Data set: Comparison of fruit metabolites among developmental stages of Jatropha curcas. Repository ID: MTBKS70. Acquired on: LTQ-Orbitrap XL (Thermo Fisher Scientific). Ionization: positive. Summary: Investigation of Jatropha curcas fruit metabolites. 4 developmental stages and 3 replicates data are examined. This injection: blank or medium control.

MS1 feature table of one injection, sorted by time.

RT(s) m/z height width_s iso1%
307 315.308 1.8e4 129 -
309 243.159 1.9e4 41 -
311 307.990 2.6e4 60 -
311 200.172 2.1e4 75 -
311 266.122 2.1e4 45 -
311 810.892 1.7e4 15 -
313 411.951 2.5e4 28 -
313 188.726 2.1e4 169 -
313 198.870 1.7e4 30 -
313 194.138 1.6e4 28 -
315 165.091 2.0e4 24 -
315 185.135 2.0e4 30 -
315 254.219 1.6e4 19 -
316 1140.656 1.6e4 17 -
318 816.984 2.5e4 13 -
318 197.058 2.2e4 79 -
318 843.453 1.9e4 28 -
318 256.227 1.9e4 84 -
320 305.245 7.5e4 9 -
320 631.262 6.2e4 9 28
320 173.079 3.7e4 13 -
320 301.141 3.3e4 8 -
320 152.947 3.3e4 9 -
320 249.182 3.1e4 9 -
320 215.126 3.0e4 24 -
320 413.266 3.0e4 9 -
320 564.602 2.7e4 23 -
320 230.987 2.6e4 9 -
320 195.100 2.5e4 34 -
320 116.976 2.1e4 15 -
320 130.086 2.0e4 47 -
322 277.213 6.9e4 9 -
322 129.052 6.4e4 9 -
322 263.198 3.0e4 9 -
322 273.167 2.7e4 8 -
322 814.987 1.9e4 15 -
322 563.330 1.8e4 45 -
322 845.898 1.7e4 15 -
322 290.214 1.7e4 24 -
324 1139.651 2.3e4 166 -
324 198.873 2.0e4 9 -
324 577.946 1.9e4 17 -
324 129.054 1.7e4 21 -
326 287.240 2.1e4 79 -
328 253.252 2.1e4 37 -
328 172.105 1.7e4 41 -
330 270.214 2.1e4 36 -
332 548.596 3.0e4 54 -
332 274.274 1.7e4 13 -
333 564.267 5.1e4 13 -
333 829.388 2.6e4 13 -
333 188.725 2.0e4 9 -
333 328.248 1.6e4 17 -
335 116.976 1.8e4 60 -
335 294.227 1.7e4 28 -
335 309.003 1.7e4 26 -
335 179.070 1.7e4 17 -
335 169.159 1.6e4 19 -
337 311.182 2.3e4 84 -
337 810.445 1.7e4 21 -
337 250.209 1.7e4 34 -
337 211.092 1.7e4 13 -
339 235.176 7.0e4 45 -
339 159.113 2.1e4 47 -
339 376.028 1.6e4 34 -
341 829.891 1.9e4 21 -
341 826.911 1.7e4 22 -
343 180.026 2.4e4 24 -
343 222.961 1.8e4 22 -
343 186.112 1.7e4 24 -
345 268.061 2.7e4 24 -
345 552.354 1.9e4 28 -
345 198.875 1.7e4 52 -
345 164.136 1.7e4 62 -
345 227.127 1.7e4 56 -
346 411.700 3.8e4 15 -
346 578.113 2.2e4 15 -
346 1081.219 2.0e4 64 -
346 171.034 1.8e4 15 -
346 197.081 1.7e4 47 -
348 199.096 2.0e4 64 -
348 173.081 1.7e4 19 -
352 546.277 2.8e4 19 -
352 755.062 2.7e4 43 -
352 333.097 2.4e4 19 -
352 291.050 2.1e4 11 -
354 254.009 6.7e4 17 -
354 227.016 5.7e4 13 -
354 273.040 5.4e4 17 -
354 257.967 3.4e4 8 -
354 179.990 2.8e4 17 -
354 240.047 2.7e4 9 -
354 230.993 2.6e4 26 -
354 123.117 2.3e4 52 -
354 288.180 2.0e4 54 -
354 272.019 1.9e4 19 -
354 751.068 1.8e4 41 -
356 553.595 4.4e4 28 -
356 549.265 2.1e4 21 -
356 330.263 2.1e4 58 -
356 194.138 1.7e4 32 -
358 334.331 1.6e4 13 -
359 1133.741 2.1e4 150 -
359 256.227 1.7e4 21 -
361 205.086 5.3e4 222 -
361 753.065 2.9e4 43 -
361 201.131 2.6e4 36 -
361 196.118 2.2e4 24 -
361 316.248 2.1e4 79 -
361 300.217 1.8e4 90 -
361 185.135 1.8e4 19 -
361 209.117 1.8e4 19 -
361 238.085 1.7e4 36 -
363 548.597 2.9e4 37 -
363 285.242 1.6e4 56 -
365 541.614 2.4e4 26 -
365 270.206 2.4e4 84 -
365 810.443 2.1e4 22 -
365 238.165 2.0e4 45 -
365 325.220 2.0e4 220 -
365 378.024 1.9e4 22 -
367 173.081 2.2e4 28 -
367 324.238 2.2e4 36 -
367 227.128 1.6e4 22 -
369 294.155 2.4e4 26 -
369 1080.217 2.4e4 64 -
369 578.035 2.1e4 30 -
371 239.164 2.0e4 64 -
371 172.105 1.8e4 32 -
371 228.167 1.7e4 188 -
373 1080.886 3.5e4 22 -
373 250.956 2.5e4 71 -
373 843.453 2.2e4 17 -
373 309.227 2.2e4 86 -
373 191.128 2.1e4 37 -
373 194.042 2.1e4 73 -
373 829.388 2.0e4 24 77
373 198.876 1.9e4 62 -
373 266.196 1.9e4 56 -
373 237.109 1.9e4 52 -
373 328.248 1.8e4 21 -
373 222.961 1.7e4 68 -
374 564.602 2.7e4 17 -
374 380.041 2.2e4 154 -
374 578.102 1.8e4 21 -
374 286.201 1.7e4 19 -
376 216.123 1.7e4 36 -
378 179.070 1.9e4 32 -
380 121.120 3.5e4 45 -
380 352.339 2.2e4 23 -
380 464.373 2.2e4 77 -
380 188.721 2.1e4 103 -
380 810.879 1.8e4 26 -
380 826.409 1.7e4 38 -
382 1080.551 4.7e4 19 -
382 129.054 2.0e4 62 -
382 153.127 1.8e4 19 -
382 194.139 1.7e4 32 -
382 578.023 1.7e4 11 -
386 235.188 3.6e4 41 -
386 153.016 2.4e4 13 -
386 253.179 1.7e4 17 -
388 231.159 1.8e4 30 -
389 541.615 2.6e4 41 -
389 295.226 2.4e4 82 -
389 188.726 2.2e4 122 -
389 810.886 1.8e4 58 -
389 197.081 1.7e4 36 -
391 235.186 6.3e4 66 17
391 209.024 6.2e4 39 -
391 360.150 5.1e4 11 -
391 214.152 2.3e4 197 -
391 163.018 2.0e4 9 -
391 118.068 1.7e4 21 -
393 187.096 2.2e4 88 -
393 172.105 1.6e4 28 -
395 123.117 2.4e4 83 -
395 626.278 2.1e4 145 -
395 235.191 2.1e4 128 -
395 1104.704 2.0e4 38 -
397 612.289 2.2e4 98 -
397 200.172 1.8e4 15 -
399 563.330 1.8e4 26 -
401 153.016 3.4e4 26 -
401 281.081 2.3e4 103 -
401 261.185 1.9e4 118 -
401 237.110 1.8e4 17 -
401 198.878 1.7e4 45 -
403 564.601 2.0e4 15 -
403 188.734 2.0e4 333 -
403 186.044 1.9e4 17 -
403 558.585 1.8e4 15 -
405 125.060 2.2e4 79 -
405 309.227 1.8e4 68 -
406 180.027 1.9e4 66 -
406 314.010 1.7e4 24 -
408 200.136 2.8e4 113 -
408 125.096 1.9e4 68 -
410 268.061 2.5e4 54 -
410 829.389 2.4e4 34 -
410 342.191 1.8e4 105 -
412 553.929 2.0e4 32 -
412 239.164 1.9e4 55 -
412 283.115 1.9e4 45 -
412 199.096 1.8e4 53 -
412 256.227 1.7e4 38 -
412 1115.053 1.6e4 17 -
414 172.055 2.3e4 39 -
416 753.065 3.1e4 88 -
416 286.201 2.1e4 24 -
416 270.206 2.1e4 191 -
416 336.301 2.1e4 15 -
416 579.608 1.9e4 28 -
416 165.091 1.9e4 98 -
418 238.085 2.1e4 26 -
418 197.081 1.9e4 24 -
418 169.159 1.7e4 117 -
420 297.076 2.1e4 295 -
420 225.037 1.9e4 13 -
421 159.113 1.8e4 30 -
425 232.980 4.0e4 9 -
425 187.096 2.3e4 149 -
425 158.089 1.8e4 30 -
427 203.110 3.7e4 107 -
427 231.159 1.9e4 19 -
427 198.884 1.7e4 41 -
429 190.995 4.3e4 30 -
429 172.977 3.5e4 15 -
429 411.700 3.4e4 36 -
429 273.257 3.4e4 32 -
429 612.208 3.1e4 26 -
429 198.985 2.7e4 17 -
429 241.198 2.6e4 24 -
429 552.354 2.3e4 66 -
429 213.112 2.0e4 55 -
429 179.070 2.0e4 53 -
429 188.724 1.9e4 191 -
429 270.214 1.7e4 94 -
429 227.128 1.7e4 34 -
429 181.159 1.7e4 68 -
429 209.005 1.6e4 8 -
429 164.136 1.6e4 28 -
431 209.060 2.6e4 34 -
431 179.064 2.3e4 195 -
431 578.181 2.1e4 15 -
431 191.092 1.8e4 58 -
433 235.169 5.9e4 49 -
433 164.030 4.6e4 21 -
433 235.191 2.9e4 49 -
433 173.081 2.2e4 60 -
433 1139.651 1.9e4 41 -
433 188.718 1.8e4 287 -
433 376.047 1.7e4 15 -
433 1125.684 1.6e4 25 -
435 181.029 3.3e4 9 -
435 146.071 1.8e4 45 -
437 253.252 2.1e4 72 -
437 200.172 1.8e4 24 -
437 172.105 1.7e4 25 -
438 259.061 2.2e4 34 -
438 121.008 1.8e4 30 -
438 210.053 1.6e4 28 -
440 235.175 5.3e4 32 -
440 273.076 4.0e4 24 -
440 555.266 2.5e4 96 -
440 102.093 2.4e4 19 -
440 223.039 2.4e4 36 -
440 209.042 1.7e4 34 -
442 301.107 5.6e4 28 -
442 1080.218 3.0e4 47 67
442 194.139 2.1e4 72 -
442 168.031 2.0e4 40 -
442 255.066 1.9e4 17 -
442 204.123 1.9e4 163 -
442 309.987 1.8e4 34 -
444 227.089 2.5e4 30 -
444 236.113 1.7e4 28 -
444 286.201 1.6e4 60 -
446 134.039 5.5e4 28 -
446 190.047 4.3e4 34 -
446 167.031 4.1e4 28 -
446 822.408 2.0e4 36 -
446 162.034 1.9e4 21 -
446 186.044 1.6e4 43 -
448 162.070 6.1e4 59 -
448 208.058 3.4e4 28 -
448 553.929 2.0e4 15 -
450 144.024 5.1e4 34 -
450 116.029 2.5e4 19 -
450 192.043 2.1e4 28 -
452 1080.551 3.3e4 68 -
452 230.138 2.9e4 269 -
452 209.078 2.4e4 30 -
452 196.118 2.1e4 85 -
452 299.054 1.7e4 30 -
453 245.009 2.5e4 40 -
453 284.258 1.7e4 53 -
455 235.176 5.9e4 47 -
455 810.448 1.9e4 30 -
459 120.024 6.5e4 66 -
459 181.101 2.4e4 151 -
459 162.112 2.3e4 235 -
459 222.961 2.2e4 45 -
459 328.248 1.8e4 55 -
459 139.054 1.7e4 19 -
461 555.267 2.1e4 21 -
461 197.058 2.0e4 41 -
461 579.268 1.7e4 21 -
461 324.238 1.7e4 36 -
463 352.248 2.0e4 62 -
465 253.180 2.2e4 187 -
465 198.888 1.8e4 17 -
467 548.932 2.3e4 72 -
467 180.027 2.0e4 68 -
467 189.131 2.0e4 34 -
469 307.990 2.4e4 32 -
469 546.278 2.2e4 30 -
469 309.986 2.1e4 19 -
469 552.354 2.0e4 13 -
470 231.141 2.3e4 181 -
470 577.942 1.9e4 11 -
470 751.069 1.8e4 17 -
470 250.956 1.8e4 15 -
472 102.093 2.6e4 15 -
472 266.196 1.7e4 19 -
472 297.076 1.7e4 15 -
472 282.048 1.6e4 13 -
474 235.191 2.3e4 98 -
474 281.081 1.9e4 23 -
476 464.373 1.9e4 58 -
476 238.085 1.7e4 11 -
478 294.227 1.9e4 64 -
480 205.143 2.3e4 45 -
480 172.018 1.8e4 15 -
480 125.060 1.7e4 64 -
482 235.170 6.3e4 15 -
482 411.951 2.7e4 47 -
482 198.887 2.0e4 44 -
486 1139.651 2.3e4 55 -
486 309.227 1.8e4 17 -
487 164.136 2.4e4 19 -
487 172.055 2.0e4 125 -
487 175.036 1.9e4 19 -
487 191.092 1.8e4 32 -
487 196.118 1.7e4 15 -
489 237.186 6.7e4 500 -
489 163.000 2.2e4 51 -
489 197.058 2.0e4 95 -
489 158.089 1.7e4 11 -
491 198.888 1.6e4 15 -
493 231.159 1.8e4 118 -
495 342.191 2.1e4 19 -
495 179.064 1.6e4 49 -
497 215.128 2.1e4 91 -
497 188.729 2.0e4 15 -
501 173.099 2.2e4 244 -
501 229.143 2.2e4 256 -
501 201.112 2.1e4 199 -
501 330.300 2.0e4 72 -
501 577.999 1.6e4 17 -
503 577.867 1.9e4 23 -
503 1104.705 1.8e4 100 -
503 577.817 1.7e4 9 -
505 316.248 2.0e4 95 -
506 190.065 2.7e4 163 -
506 579.608 1.7e4 21 -
508 225.037 1.9e4 161 -
510 759.222 1.8e4 23 -
512 307.990 1.9e4 42 -
512 579.270 1.9e4 28 -
512 578.063 1.7e4 23 -
514 541.615 2.4e4 172 -
514 165.091 2.1e4 222 -
514 188.726 2.1e4 110 -
514 310.222 1.9e4 15 -
514 281.081 1.9e4 70 -
514 194.139 1.8e4 23 -
514 342.191 1.8e4 25 -
514 283.115 1.7e4 61 -
514 376.028 1.6e4 74 -
516 286.201 2.6e4 28 -
516 534.935 2.0e4 102 -
520 378.044 3.5e4 125 -
520 411.951 2.1e4 23 -
520 297.076 2.0e4 72 -
522 157.159 2.1e4 70 -
523 835.409 3.0e4 32 -
523 612.289 2.0e4 118 -
523 577.983 1.6e4 11 -
523 136.133 1.6e4 32 -
525 315.308 2.4e4 161 -
525 1081.219 2.2e4 28 -
525 1133.741 2.0e4 46 -
525 328.248 1.8e4 23 -
525 200.172 1.7e4 25 -
527 180.113 2.1e4 17 -
527 552.354 2.0e4 23 -
527 125.096 2.0e4 27 -
527 127.112 1.9e4 53 -
527 243.159 1.7e4 27 -
